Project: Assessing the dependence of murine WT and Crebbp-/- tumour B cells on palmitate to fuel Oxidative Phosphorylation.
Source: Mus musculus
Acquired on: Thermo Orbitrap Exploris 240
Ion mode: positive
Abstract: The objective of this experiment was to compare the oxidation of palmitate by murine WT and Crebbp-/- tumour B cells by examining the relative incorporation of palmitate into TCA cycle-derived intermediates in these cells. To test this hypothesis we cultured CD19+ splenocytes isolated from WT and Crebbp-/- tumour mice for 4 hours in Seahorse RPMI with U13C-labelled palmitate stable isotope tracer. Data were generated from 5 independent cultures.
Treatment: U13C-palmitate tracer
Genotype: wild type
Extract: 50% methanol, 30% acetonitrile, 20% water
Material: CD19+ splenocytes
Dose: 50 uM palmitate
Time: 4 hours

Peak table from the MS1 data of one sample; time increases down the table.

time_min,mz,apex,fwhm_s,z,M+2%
15.52,322.832,4.7e5,19,-,-
15.52,366.822,2.4e5,19,-,-
15.52,612.761,1.5e5,19,-,-
15.52,444.771,1.0e5,19,-,-
15.52,428.822,9.8e4,20,-,-
15.52,796.700,9.0e4,8,-,-
15.52,734.700,8.5e4,8,-,-
15.52,650.717,6.8e4,16,-,-
15.52,368.820,5.0e4,20,-,-
15.52,674.762,4.3e4,17,-,-
15.54,382.796,2.5e5,15,-,-
15.54,284.838,2.2e5,17,-,-
15.54,404.778,1.6e5,17,-,-
15.54,712.718,1.3e5,16,1,-
15.54,80.954,1.3e5,14,-,-
15.54,630.733,6.6e4,15,-,-
15.54,814.672,4.4e4,13,-,-
15.55,300.812,1.9e5,12,-,-
15.55,218.866,1.8e5,11,-,-
15.55,590.779,1.7e5,16,-,-
15.55,628.735,1.7e5,14,-,-
15.55,728.692,1.3e5,11,-,-
15.55,344.840,1.2e5,16,-,-
15.55,466.778,1.2e5,17,-,-
15.55,812.674,8.0e4,14,-,-
15.55,750.674,7.5e4,13,-,-
15.55,608.751,6.0e4,12,-,-
15.55,138.919,5.0e4,11,-,-
15.55,771.682,4.6e4,11,-,-
15.57,216.868,7.0e5,13,-,-
15.57,96.928,4.5e5,10,-,-
15.57,566.735,7.8e4,13,-,-
15.57,276.832,7.7e4,10,-,-
15.57,260.858,7.3e4,11,-,-
15.57,582.709,6.3e4,11,-,-
15.57,180.872,5.4e4,7,-,-
15.57,234.840,5.3e4,11,-,-
15.58,298.814,7.6e5,11,-,-
15.58,232.842,1.9e5,10,-,-
15.58,606.753,1.5e5,12,-,-
15.58,444.796,1.4e5,14,-,-
15.58,482.752,9.6e4,12,-,-
15.58,340.804,9.4e4,13,-,-
15.58,528.779,9.2e4,16,-,-
15.58,666.692,7.2e4,11,-,-
15.58,504.734,7.0e4,14,-,-
15.58,730.690,6.0e4,12,1,-
15.58,828.090,5.3e4,4,3,-
15.58,778.668,5.1e4,14,1,-
15.58,706.709,4.8e4,10,-,-
15.58,690.735,4.6e4,13,-,-
15.58,414.744,4.4e4,7,-,-
15.60,243.981,2.4e5,17,-,-
15.60,314.788,2.1e5,9,-,-
15.60,354.780,1.6e5,10,-,-
15.60,360.814,1.1e5,12,-,-
15.60,622.727,1.0e5,9,-,-
15.60,544.753,1.0e5,12,-,-
15.60,744.666,8.8e4,9,1,55
15.60,660.683,7.3e4,8,-,-
15.60,384.794,7.3e4,14,-,-
15.60,332.162,7.2e4,19,-,-
15.60,376.788,7.1e4,9,-,-
15.60,766.647,7.0e4,9,-,-
15.60,316.786,6.5e4,9,-,-
15.60,400.768,5.7e4,9,-,-
15.60,356.778,5.5e4,11,-,-
15.60,288.007,5.4e4,15,-,-
15.60,827.922,5.2e4,24,-,-
15.60,213.101,5.0e4,30,-,-
15.60,406.776,5.0e4,15,-,-
15.60,682.665,4.4e4,8,-,-
15.60,592.777,4.3e4,17,-,-
15.61,338.806,2.8e5,15,-,-
15.61,644.709,1.3e5,11,1,48
15.61,460.770,1.2e5,10,-,-
15.61,420.752,1.0e5,12,-,-
15.61,828.648,7.7e4,10,1,-
15.61,560.727,6.1e4,9,-,-
15.61,526.716,6.1e4,17,-,-
15.61,520.708,5.5e4,10,-,-
15.61,498.726,5.5e4,9,-,-
15.61,542.690,5.0e4,13,-,-
15.61,462.768,4.5e4,11,-,-
15.61,522.771,4.5e4,7,-,-
15.63,421.174,3.3e5,41,1,9
15.63,398.770,1.5e5,9,-,-
15.63,212.088,1.2e5,20,-,-
15.63,232.040,9.9e4,32,-,-
15.64,104.071,7.4e5,21,-,-
15.64,277.095,1.3e5,21,-,-
15.64,198.923,1.2e5,17,-,-
15.64,460.745,5.9e4,14,-,-
15.64,266.152,4.9e4,19,-,-
15.72,194.085,5.4e5,24,-,-
15.72,580.814,4.6e4,12,-,-
15.74,558.831,7.0e4,13,-,-
15.74,456.813,5.0e4,11,-,-
15.74,351.132,4.8e4,32,-,-
15.77,372.830,1.5e5,15,-,-
15.77,268.902,5.1e4,14,-,-
15.77,518.813,5.0e4,11,-,-
15.77,218.860,4.7e4,24,-,-
15.79,334.874,1.1e5,18,-,-
15.79,412.823,9.1e4,14,-,-
15.79,327.008,6.2e4,115,-,-
15.79,196.878,5.7e4,23,-,-
15.79,496.831,5.6e4,12,-,-
15.79,542.857,4.8e4,18,-,-
15.79,418.857,4.6e4,11,-,-
15.79,396.849,4.5e4,15,-,-
15.81,250.892,5.2e5,19,-,-
15.81,228.007,6.8e4,30,-,-
15.81,318.900,4.7e4,29,-,-
15.81,196.938,4.7e4,22,-,-
15.82,290.884,2.8e5,17,-,-
15.82,252.049,1.8e5,24,-,-
15.82,500.870,4.9e4,18,-,-
15.82,710.365,4.6e4,7,-,-
15.84,212.088,1.9e5,17,-,-
15.84,168.946,1.6e5,44,-,-
15.84,242.878,7.6e4,24,-,-
15.84,234.870,5.8e4,24,-,-
15.84,234.923,4.6e4,24,-,-
15.84,312.892,4.6e4,14,-,-
15.86,194.085,7.2e5,8,-,-
15.86,234.918,2.6e5,33,-,-
15.86,274.910,1.2e5,24,-,-
15.86,356.856,1.1e5,15,-,-
15.86,258.852,6.5e4,20,-,-
15.86,300.841,6.3e4,21,-,-
15.87,128.954,5.0e5,61,-,-
15.87,828.257,5.2e4,6,-,-
15.87,340.882,4.7e4,18,-,-
15.89,228.196,2.2e5,153,-,-
15.89,709.935,8.1e4,17,-,-
15.89,202.886,7.2e4,26,-,-
15.91,112.087,9.2e5,39,-,-
15.91,218.896,1.4e5,27,-,-
15.91,709.792,6.6e4,14,-,-
15.91,222.917,6.1e4,19,-,-
15.92,212.089,2.3e5,18,-,-
15.92,312.026,6.2e4,24,-,-
15.92,710.078,6.1e4,21,-,-
15.92,202.918,5.1e4,23,-,-
15.92,242.911,4.4e4,19,-,-
15.94,282.871,4.5e4,17,-,-
15.96,284.867,9.2e4,25,-,-
15.96,377.997,4.9e4,20,-,-
15.97,180.904,1.2e5,26,-,-
15.97,178.903,7.4e4,32,-,-
15.99,194.085,7.1e5,4,-,-
15.99,175.133,4.5e4,52,-,-
16.01,180.964,5.3e4,45,-,-
16.02,212.090,2.5e5,4,-,-
16.04,461.139,1.8e5,35,-,-
16.06,212.089,2.6e5,25,-,-
16.06,209.069,7.6e4,37,-,-
16.06,272.033,5.2e4,42,-,-
16.06,312.900,4.8e4,19,-,-
16.12,218.949,8.9e4,85,-,-
16.16,140.972,5.4e4,61,-,-
16.19,186.912,7.6e4,62,-,-
16.19,226.904,4.9e4,42,-,-
16.20,329.005,6.2e4,77,-,-
16.20,362.898,6.2e4,83,-,-
16.20,212.052,4.8e4,33,-,-
16.22,113.090,6.3e4,167,-,-
16.24,142.948,1.0e5,101,-,-
16.25,164.930,1.3e5,76,-,-
16.27,296.926,1.3e5,140,-,-
16.27,186.944,7.3e4,65,-,-
16.29,202.922,1.9e5,125,-,-
16.29,354.036,7.0e4,87,-,-
16.29,277.199,6.5e4,88,-,-
16.29,362.023,5.8e4,52,-,-
16.29,198.906,5.0e4,99,-,-
16.29,395.999,4.9e4,33,-,-
16.30,118.086,6.9e5,70,-,-
16.34,215.094,1.2e5,50,-,-
16.34,583.277,4.3e4,165,-,-
16.37,118.086,5.3e5,4,-,-
16.39,268.893,9.5e4,59,-,-
16.39,212.109,7.0e4,6,-,-
16.39,212.080,4.7e4,24,-,-
16.39,710.365,4.4e4,16,-,-
16.44,118.086,6.0e5,6,-,-
16.44,175.133,5.0e4,16,-,-
16.45,112.087,9.5e5,10,-,-
16.47,95.061,6.8e5,36,-,-
16.47,162.929,1.6e5,49,-,-
16.47,582.273,1.5e5,166,-,-
16.47,296.052,1.3e5,90,-,-
16.47,263.146,8.6e4,154,-,-
16.47,710.221,4.6e4,22,-,-
16.49,374.904,1.2e5,161,-,-
16.50,136.950,5.2e4,80,-,-
16.52,407.193,9.1e4,23,-,-
16.54,220.926,5.6e4,100,-,-
16.54,212.137,5.1e4,51,-,-
16.57,112.087,8.9e5,13,-,-
16.59,212.089,3.1e5,5,-,-
16.59,98.071,7.8e4,5,-,-
16.62,175.133,4.5e4,18,-,-
16.64,512.235,8.9e4,65,-,-
16.64,219.983,6.7e4,43,-,-
16.65,212.110,5.1e4,11,-,-
16.67,119.090,4.6e4,118,-,-
16.69,406.691,3.5e5,171,-,-
16.69,212.107,8.6e4,14,-,-
16.70,339.621,1.2e5,97,-,-
16.70,503.230,6.3e4,61,-,-
16.70,212.138,5.7e4,17,-,-
16.72,212.089,2.9e5,35,-,-
16.74,92.071,6.0e4,87,-,-
16.77,118.086,6.0e5,5,-,-
16.77,406.203,7.5e4,109,-,-
16.78,827.923,4.3e4,13,3,-
16.80,112.087,8.7e5,7,-,-
16.80,600.284,2.1e5,195,-,-
16.80,212.110,5.3e4,12,-,-
16.85,97.991,2.8e5,67,-,-
16.85,252.049,5.8e4,33,-,-
16.87,175.133,4.3e4,9,-,-
16.89,198.124,7.2e4,192,-,-
16.92,112.087,9.0e5,7,-,-
16.92,218.984,6.6e4,85,-,-
16.94,212.089,3.0e5,35,-,-
16.95,239.139,7.1e5,104,-,-
16.99,446.169,1.5e5,106,-,-
17.02,112.087,8.7e5,6,-,-
17.02,97.991,3.1e5,13,-,-
17.02,657.256,8.2e4,78,-,-
17.02,827.923,5.2e4,11,2,-
17.03,102.055,2.6e5,111,-,-
17.03,710.078,7.0e4,7,-,-
17.07,128.954,2.2e5,87,-,-
17.07,212.052,6.5e4,25,-,-
17.07,404.192,4.8e4,22,-,-
17.08,656.253,2.8e5,93,-,-
17.10,397.184,3.4e5,164,-,-
17.12,445.165,9.0e5,131,-,-
17.12,155.990,4.9e4,169,-,-
17.13,94.065,5.3e4,6,-,-
17.15,118.086,5.6e5,11,-,-
17.15,175.133,5.5e4,23,-,-
17.18,375.938,5.4e4,49,-,-
17.22,502.728,1.2e5,103,-,-
17.23,118.086,5.6e5,6,-,-
17.25,397.686,1.3e5,97,-,-
17.25,828.090,5.1e4,15,-,-
17.27,212.052,6.9e4,20,-,-
17.27,256.984,5.4e4,164,-,-
17.28,102.055,2.6e5,27,-,-
17.28,511.733,1.9e5,118,-,-
17.30,139.018,1.8e5,93,-,-
17.30,311.945,4.6e4,131,-,-
17.30,658.248,4.4e4,47,-,-
17.32,143.040,6.0e4,197,-,-
17.33,95.061,6.6e5,35,-,-
17.33,97.991,3.2e5,17,-,-
17.35,828.257,5.2e4,11,-,-
17.37,447.161,8.5e4,103,-,-
17.37,297.960,7.2e4,174,-,-
17.40,301.147,1.1e5,192,-,-
17.42,709.935,5.7e4,18,-,-
17.42,175.133,4.5e4,13,-,-
17.42,96.064,4.4e4,139,-,-
17.45,98.071,9.4e4,5,-,-
17.45,152.047,8.9e4,206,-,-
17.47,118.086,5.8e5,18,-,-
17.47,212.088,3.4e5,22,-,-
17.47,315.159,2.2e5,123,-,-
17.47,273.960,1.4e5,171,-,-
17.47,212.054,4.6e4,13,-,-
17.47,126.055,4.5e4,68,-,-
17.48,254.064,5.7e4,34,-,-
17.48,257.968,5.0e4,155,-,-
17.48,212.136,4.9e4,8,-,-
17.50,112.087,8.4e5,17,-,-
17.50,106.086,5.0e4,157,-,-
17.52,139.018,1.9e5,26,-,-
17.52,94.065,1.4e5,5,-,-
17.53,710.222,5.1e4,16,-,-
17.55,196.967,4.8e4,135,-,-
17.55,236.081,4.7e4,58,-,-
17.60,601.288,6.2e4,112,-,-
17.62,231.134,7.5e4,158,-,-
17.63,257.153,5.3e4,31,-,-
17.65,212.138,8.0e4,38,-,-
17.67,212.090,3.6e5,6,-,-
17.67,578.274,4.7e4,71,-,-
17.68,122.006,5.3e4,102,-,-
17.68,378.901,5.3e4,48,-,-
17.68,76.076,5.1e4,95,-,-
17.70,423.183,5.1e5,106,-,-
17.70,212.052,7.9e4,30,-,-
17.72,188.092,4.5e4,162,-,-
17.73,112.087,8.1e5,11,-,-
17.73,212.088,3.9e5,34,-,-
17.73,195.088,1.3e5,157,-,-
17.75,382.201,1.6e5,97,-,-
17.75,425.179,5.1e4,66,-,-
17.75,323.175,4.5e4,106,-,-
17.77,239.139,7.1e5,31,-,-
17.77,137.984,6.7e4,182,-,-
17.77,710.078,4.4e4,3,-,-
17.78,97.991,3.3e5,31,-,-
17.78,198.001,9.9e4,171,-,-
17.78,424.187,9.1e4,91,-,-
17.78,212.109,5.6e4,17,-,-
17.80,407.193,7.8e4,36,-,-
17.83,212.099,7.5e5,6,-,-
17.83,196.080,7.8e4,109,-,-
17.85,217.950,5.7e4,125,-,-
17.87,98.071,1.0e5,4,-,-
17.88,827.923,4.6e4,27,-,-
17.90,213.092,1.6e5,145,-,-
17.92,95.061,6.0e5,10,-,-
17.93,112.087,8.8e5,15,-,-
17.93,118.086,6.1e5,13,-,-
17.93,252.049,5.1e4,21,-,-
17.97,102.055,2.8e5,27,-,-
17.98,97.991,3.4e5,5,-,-
17.98,270.148,4.9e4,20,-,-
18.00,828.257,4.3e4,23,-,-
18.02,90.055,4.7e4,45,-,-
18.03,212.090,4.8e5,10,-,-
18.03,271.144,3.0e5,23,-,-
18.05,139.018,1.9e5,17,-,-
18.07,119.040,1.2e5,186,-,-
18.07,168.096,4.6e4,64,-,-
18.12,118.086,5.6e5,16,-,-
18.12,406.203,5.8e4,40,-,-
18.17,214.099,4.3e5,55,1,-
18.17,215.094,2.3e5,35,-,-
18.17,139.018,1.8e5,12,-,-
18.17,710.078,6.3e4,11,-,-
18.17,219.971,5.9e4,137,-,-
18.20,289.139,4.8e4,89,-,-
18.21,252.049,4.7e4,8,-,-
18.25,274.994,8.9e4,132,-,-
18.25,274.944,6.9e4,118,-,-
18.28,112.087,7.7e5,9,-,-
18.28,123.040,1.7e5,196,1,20
18.30,212.100,5.6e5,19,-,-
18.31,710.222,4.9e4,9,-,-
18.33,212.111,6.8e4,13,-,-
18.33,126.055,5.2e4,28,-,-
18.35,291.640,4.0e5,222,2,-
18.35,202.922,1.3e5,57,-,-
18.36,118.086,4.9e5,7,-,-
18.36,213.095,4.4e5,184,-,-
18.36,212.088,3.8e5,49,-,-
18.36,212.053,7.9e4,27,-,-
18.36,168.069,7.2e4,125,-,-
18.40,212.138,7.3e4,36,-,-
18.40,212.073,5.5e4,4,-,-
18.40,252.049,4.4e4,10,-,-
18.41,407.193,6.6e4,11,-,-
18.43,120.066,5.2e4,196,-,-
18.45,118.086,5.1e5,6,-,-
18.45,215.094,1.8e5,61,-,-
18.48,212.101,5.1e5,34,-,-
18.48,212.137,7.8e4,44,-,-
18.48,250.994,7.2e4,147,-,-
18.48,450.011,5.2e4,90,-,-
18.51,462.147,8.9e4,103,-,-
18.51,175.133,4.5e4,40,-,-
18.53,112.087,6.7e5,9,-,-
18.53,212.102,3.7e5,46,-,-
18.60,102.055,3.0e5,10,-,-
18.60,346.982,7.4e4,100,-,-
18.61,97.991,3.5e5,32,-,-
18.63,212.109,7.4e4,15,-,-
18.66,139.018,1.9e5,32,-,-
18.66,212.053,6.1e4,17,-,-
18.68,194.118,9.1e5,13,-,-
18.70,162.076,5.8e4,143,-,-
18.71,214.099,3.8e5,39,-,-
18.73,118.087,4.0e5,8,-,-
18.75,351.938,1.2e5,179,-,-
18.75,197.017,1.1e5,164,-,-
18.78,300.645,4.2e5,229,-,-
18.78,212.137,4.8e4,15,-,-
18.80,233.968,9.4e4,145,-,-
18.80,174.001,8.4e4,130,-,-
18.81,194.118,8.2e5,11,-,-
18.81,97.991,3.7e5,10,-,-
18.90,102.055,3.1e5,9,1,-
18.90,229.155,4.4e4,39,-,-
18.97,97.991,3.9e5,10,-,-
18.97,175.133,4.9e4,43,-,-
18.98,98.071,1.8e5,4,-,-
19.02,96.957,1.5e5,191,-,-
19.02,280.121,1.3e5,22,-,-
19.03,102.055,2.9e5,13,-,-
19.03,291.069,1.8e5,103,-,-
19.03,162.929,1.6e5,56,-,-
19.03,274.057,7.4e4,21,-,-
